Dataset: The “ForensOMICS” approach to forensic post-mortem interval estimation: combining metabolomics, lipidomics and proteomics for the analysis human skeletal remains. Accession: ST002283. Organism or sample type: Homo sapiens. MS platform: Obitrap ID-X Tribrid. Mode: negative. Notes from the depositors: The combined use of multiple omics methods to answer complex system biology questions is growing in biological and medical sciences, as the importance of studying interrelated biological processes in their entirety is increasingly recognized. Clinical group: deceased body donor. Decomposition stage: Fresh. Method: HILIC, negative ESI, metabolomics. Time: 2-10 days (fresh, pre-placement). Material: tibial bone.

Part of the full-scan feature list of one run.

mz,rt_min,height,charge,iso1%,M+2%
935.705,10.20,4.9e4,1,88,60
816.591,10.20,4.0e4,1,34,-
746.595,10.20,3.6e4,-,-,-
810.575,10.21,4.6e4,1,55,-
909.686,10.21,4.6e4,1,70,63
560.884,10.21,4.2e4,-,-,-
716.536,10.21,3.9e4,-,-,-
881.705,10.21,3.5e4,1,66,-
628.871,10.21,3.5e4,-,-,-
424.909,10.22,7.7e4,-,-,-
803.598,10.22,6.1e4,1,69,-
993.754,10.24,3.2e4,-,-,-
374.905,10.25,6.9e4,-,-,-
510.879,10.25,4.2e4,-,-,-
879.554,10.25,3.2e4,-,-,-
436.875,10.25,8.2e4,-,-,-
971.752,10.25,4.6e4,-,-,-
588.895,10.25,4.3e4,-,-,-
953.760,10.26,1.1e5,1,68,18
504.862,10.26,7.2e4,-,-,-
572.849,10.26,5.2e4,-,-,-
867.631,10.27,7.3e4,-,-,-
356.922,10.27,5.4e4,-,-,-
718.852,10.27,3.2e4,-,-,-
640.836,10.27,3.2e4,-,-,-
650.865,10.28,6.2e4,-,-,-
869.630,10.28,5.3e4,1,52,-
1039.824,10.28,5.1e4,-,-,-
498.845,10.28,4.3e4,-,-,-
370.885,10.28,3.7e4,-,-,-
582.878,10.29,1.1e5,-,-,-
482.331,10.29,4.3e4,-,-,-
638.831,10.29,4.0e4,-,-,-
369.239,10.30,1.1e5,-,-,-
712.836,10.30,4.3e4,-,-,-
411.268,10.30,3.0e4,-,-,-
964.785,10.31,6.5e4,-,-,-
508.347,10.31,6.2e4,-,-,-
897.692,10.32,1.5e5,1,64,51
937.763,10.32,9.8e4,1,59,21
782.685,10.32,5.2e4,1,55,-
1047.709,10.35,4.6e4,-,-,-
900.694,10.35,3.6e4,-,-,-
1063.832,10.37,3.1e4,-,-,-
1037.818,10.38,1.2e5,1,68,-
824.542,10.38,5.0e4,-,-,-
491.315,10.38,3.4e4,-,-,-
756.461,10.39,1.1e5,-,-,-
704.653,10.39,8.9e4,1,59,-
1073.728,10.39,3.9e4,1,82,-
1017.708,10.39,3.3e4,-,-,-
710.619,10.40,7.9e4,-,-,-
1104.876,10.40,3.2e4,-,-,-
491.400,10.40,3.0e4,-,-,-
791.605,10.41,1.5e5,-,-,-
726.659,10.41,9.5e4,1,50,-
938.628,10.42,1.3e5,1,56,27
756.670,10.42,9.8e4,1,48,-
797.506,10.42,9.5e4,1,68,-
1044.699,10.42,6.1e4,-,-,-
1191.922,10.42,4.9e4,-,-,-
1086.746,10.42,4.8e4,-,-,-
747.597,10.42,4.2e4,-,-,-
831.652,10.42,4.2e4,1,79,-
731.594,10.42,3.7e4,-,-,-
735.542,10.42,3.2e4,-,-,-
895.579,10.43,6.7e4,-,-,-
823.539,10.43,6.5e4,-,-,-
759.613,10.43,5.8e4,-,-,-
1027.740,10.43,5.0e4,1,79,-
867.589,10.43,4.5e4,1,73,-
778.593,10.43,4.2e4,1,38,-
1015.814,10.43,3.6e4,-,-,-
975.743,10.44,1.5e5,-,-,-
692.617,10.44,7.3e4,1,52,-
668.610,10.44,7.2e4,1,58,40
717.566,10.44,4.3e4,1,72,-
707.610,10.45,7.4e4,1,38,-
1062.828,10.45,3.4e4,-,-,-
746.597,10.45,3.0e4,-,-,-
699.839,10.46,1.6e5,-,-,-
788.640,10.46,9.6e4,1,55,-
752.591,10.46,9.4e4,1,51,34
690.477,10.46,7.6e4,-,-,-
700.851,10.46,7.3e4,-,-,-
738.657,10.46,3.2e4,-,-,-
908.640,10.46,3.1e4,-,-,-
729.556,10.46,3.1e4,-,-,-
830.607,10.47,1.1e5,1,32,-
730.551,10.47,8.3e4,-,-,-
881.661,10.47,7.3e4,1,31,-
757.460,10.47,7.3e4,-,-,-
695.693,10.47,6.4e4,-,-,-
695.579,10.47,5.2e4,-,-,-
1002.650,10.47,3.9e4,1,53,-
913.604,10.48,1.2e5,1,54,-
866.589,10.48,1.2e5,-,-,-
792.607,10.48,1.1e5,1,36,-
359.260,10.48,6.3e4,-,-,-
942.808,10.48,6.3e4,1,90,-
860.697,10.48,5.3e4,1,58,-
957.646,10.48,5.0e4,-,-,-
820.580,10.48,3.7e4,-,-,-
1021.824,10.49,1.2e5,1,65,26
834.654,10.49,1.1e5,-,-,-
760.611,10.49,1.1e5,1,74,-
728.554,10.49,5.6e4,-,-,-
896.580,10.49,4.9e4,1,82,-
973.661,10.49,4.5e4,1,77,-
883.598,10.49,3.6e4,-,-,-
1078.839,10.49,2.9e4,-,-,-
677.549,10.52,9.7e4,1,53,14
1149.874,10.52,3.3e4,-,-,-
692.653,10.52,5.8e4,1,49,-
910.724,10.52,3.2e4,-,-,-
917.741,10.54,1.0e5,1,78,-
937.721,10.56,3.6e4,1,62,72
666.638,10.58,4.9e4,1,51,-
766.690,10.61,6.2e4,1,38,-
967.755,10.61,4.1e4,-,-,-
686.619,10.65,1.3e5,1,48,44
974.770,10.65,3.7e4,-,-,-
713.638,10.65,3.0e4,-,-,-
968.758,10.66,2.9e4,-,-,-
910.736,10.67,5.3e4,-,-,-
740.674,10.68,8.8e4,1,59,-
973.768,10.68,5.7e4,-,-,-
738.659,10.68,3.8e4,1,60,-
730.645,10.68,3.7e4,-,-,-
770.685,10.68,3.6e4,-,-,-
692.653,10.69,6.1e4,1,48,-
899.707,10.69,4.4e4,1,67,52
725.639,10.71,6.7e4,1,51,-
776.635,10.71,5.3e4,1,52,-
938.759,10.74,4.1e4,-,-,-
1013.793,10.75,4.1e4,-,-,-
932.718,10.75,3.0e4,-,-,-
937.757,10.77,1.5e5,-,-,-
833.562,10.77,6.2e4,1,37,-
839.614,10.77,4.2e4,-,-,-
998.686,10.77,4.2e4,-,-,-
637.321,10.78,3.3e4,-,-,-
954.741,10.80,1.2e5,1,32,-
1011.782,10.80,1.1e5,1,67,-
977.755,10.81,1.1e5,-,-,-
997.683,10.81,4.9e4,-,-,-
980.761,10.82,4.6e4,-,-,-
799.505,10.82,3.2e4,-,-,-
978.758,10.85,1.4e5,1,78,-
877.552,10.85,8.8e4,1,74,-
918.744,10.85,3.6e4,-,-,-
917.741,10.85,3.5e4,-,-,-
818.722,10.86,4.0e4,-,-,-
710.664,10.88,4.3e4,-,-,-
844.736,10.89,5.0e4,1,53,-
754.690,10.90,4.7e4,1,60,-
784.700,10.91,7.6e4,1,49,-
774.671,10.91,4.2e4,-,-,-
757.544,10.92,3.9e4,-,-,-
670.625,10.93,3.0e4,1,70,-
739.654,10.96,6.1e4,1,49,-
790.651,10.96,3.6e4,1,58,-
706.669,10.97,4.4e4,-,-,-
945.771,10.99,5.5e4,1,67,-
879.553,11.00,3.7e4,-,-,-
969.770,11.01,4.1e4,-,-,-
990.796,11.04,4.0e4,-,-,-
781.569,11.05,6.1e4,-,-,-
694.669,11.08,3.9e4,1,52,-
794.721,11.08,7.9e4,1,76,-
784.692,11.08,3.7e4,-,-,-
441.279,11.08,3.7e4,-,-,-
633.341,11.08,3.2e4,-,-,-
820.736,11.10,1.2e5,1,58,-
810.707,11.10,4.5e4,1,59,40
638.830,11.11,5.8e4,-,-,-
953.753,11.12,8.0e4,-,-,-
964.785,11.14,9.5e4,1,52,-
768.705,11.14,8.7e4,1,55,18
724.680,11.14,5.9e4,1,49,-
498.913,11.14,4.0e4,-,-,-
798.715,11.14,3.6e4,-,-,-
758.676,11.15,5.4e4,1,44,49
560.883,11.15,5.3e4,-,-,-
955.755,11.15,3.8e4,1,49,-
836.722,11.16,5.4e4,1,77,49
554.867,11.20,3.1e4,-,-,-
566.901,11.21,3.3e4,-,-,-
632.806,11.21,3.1e4,-,-,-
362.871,11.22,3.4e4,-,-,-
933.573,11.22,3.1e4,-,-,-
440.284,11.23,3.0e4,-,-,-
430.926,11.24,5.4e4,-,-,-
483.326,11.27,9.1e4,-,-,-
650.366,11.27,4.1e4,-,-,-
530.865,11.27,3.0e4,2,90,-
702.807,11.28,5.0e4,-,-,-
751.407,11.28,4.4e4,-,-,-
876.610,11.28,3.6e4,-,-,-
631.344,11.28,3.1e4,-,-,-
